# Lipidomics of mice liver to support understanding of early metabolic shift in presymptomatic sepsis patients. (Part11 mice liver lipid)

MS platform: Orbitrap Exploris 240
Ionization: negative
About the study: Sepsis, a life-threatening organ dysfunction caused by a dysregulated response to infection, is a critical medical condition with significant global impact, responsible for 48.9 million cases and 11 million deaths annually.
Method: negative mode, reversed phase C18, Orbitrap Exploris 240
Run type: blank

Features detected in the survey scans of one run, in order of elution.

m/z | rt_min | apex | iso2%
637.833 | 20.52 | 3.5e4 | -
871.813 | 20.52 | 2.7e4 | -
656.812 | 20.53 | 5.9e4 | -
642.836 | 20.53 | 4.2e4 | -
1003.782 | 20.53 | 4.1e4 | -
814.781 | 20.53 | 4.1e4 | -
519.838 | 20.53 | 3.9e4 | -
384.896 | 20.54 | 5.5e4 | -
779.824 | 20.54 | 4.9e4 | -
651.877 | 20.54 | 4.2e4 | -
422.836 | 20.54 | 3.4e4 | -
935.795 | 20.55 | 5.4e4 | -
688.833 | 20.55 | 4.6e4 | -
778.813 | 20.55 | 3.9e4 | -
826.837 | 20.55 | 2.5e4 | -
912.786 | 20.56 | 5.1e4 | -
322.893 | 20.56 | 5.1e4 | -
790.774 | 20.56 | 4.8e4 | -
832.757 | 20.56 | 4.0e4 | -
535.289 | 20.56 | 3.8e4 | -
607.328 | 20.56 | 3.4e4 | -
620.844 | 20.56 | 3.4e4 | -
461.159 | 20.57 | 5.9e4 | -
461.881 | 20.57 | 5.7e4 | -
800.801 | 20.57 | 4.3e4 | -
250.965 | 20.57 | 3.3e4 | -
386.861 | 20.57 | 2.7e4 | -
478.390 | 20.59 | 3.2e4 | -
239.067 | 20.59 | 2.7e4 | -
588.827 | 20.60 | 5.0e4 | -
699.810 | 20.60 | 4.7e4 | -
767.797 | 20.60 | 3.5e4 | -
756.822 | 20.60 | 3.4e4 | -
464.879 | 20.60 | 3.3e4 | -
750.806 | 20.60 | 3.0e4 | -
735.843 | 20.61 | 5.7e4 | -
868.793 | 20.61 | 5.3e4 | -
622.876 | 20.61 | 4.6e4 | -
656.849 | 20.61 | 4.1e4 | -
793.800 | 20.61 | 3.5e4 | -
858.762 | 20.61 | 3.4e4 | -
449.312 | 20.61 | 3.4e4 | -
229.921 | 20.61 | 2.9e4 | -
583.118 | 20.62 | 3.7e4 | -
495.849 | 20.62 | 3.5e4 | -
309.174 | 20.62 | 2.9e4 | -
205.840 | 20.62 | 2.9e4 | -
976.763 | 20.63 | 5.8e4 | -
350.928 | 20.63 | 5.4e4 | -
593.122 | 20.63 | 4.1e4 | -
463.896 | 20.63 | 3.6e4 | -
705.819 | 20.63 | 3.4e4 | -
394.175 | 20.63 | 3.0e4 | -
231.918 | 20.63 | 2.8e4 | -
531.883 | 20.64 | 5.1e4 | -
924.753 | 20.64 | 4.7e4 | -
725.813 | 20.64 | 3.6e4 | -
746.793 | 20.64 | 3.4e4 | -
292.987 | 20.64 | 3.4e4 | -
614.831 | 20.64 | 3.4e4 | -
489.214 | 20.64 | 3.3e4 | -
631.823 | 20.64 | 2.7e4 | -
286.861 | 20.65 | 5.5e4 | -
424.834 | 20.65 | 2.6e4 | -
611.861 | 20.66 | 5.7e4 | -
925.764 | 20.66 | 5.3e4 | -
305.216 | 20.66 | 4.9e4 | -
295.955 | 20.66 | 3.6e4 | -
641.852 | 20.66 | 3.4e4 | -
239.935 | 20.66 | 3.1e4 | -
778.813 | 20.66 | 3.0e4 | -
655.815 | 20.67 | 5.3e4 | -
207.837 | 20.67 | 3.9e4 | -
460.865 | 20.67 | 3.6e4 | -
657.828 | 20.67 | 3.4e4 | -
386.940 | 20.67 | 3.1e4 | -
370.886 | 20.67 | 2.8e4 | -
801.818 | 20.68 | 5.3e4 | -
583.889 | 20.68 | 5.3e4 | -
263.889 | 20.68 | 4.7e4 | -
637.833 | 20.68 | 3.5e4 | -
451.851 | 20.68 | 3.4e4 | -
787.849 | 20.68 | 3.3e4 | -
400.926 | 20.68 | 3.1e4 | -
599.870 | 20.70 | 5.5e4 | -
783.835 | 20.70 | 4.2e4 | -
227.496 | 20.70 | 4.2e4 | -
346.018 | 20.70 | 4.1e4 | -
800.804 | 20.70 | 4.1e4 | -
803.831 | 20.71 | 4.8e4 | -
900.745 | 20.71 | 3.8e4 | -
748.828 | 20.71 | 2.7e4 | -
511.885 | 20.72 | 5.9e4 | -
478.390 | 20.72 | 4.5e4 | -
679.851 | 20.72 | 4.2e4 | -
345.171 | 20.72 | 2.9e4 | -
329.925 | 20.72 | 2.9e4 | -
910.774 | 20.73 | 4.8e4 | -
200.940 | 20.73 | 3.6e4 | -
588.866 | 20.73 | 3.2e4 | -
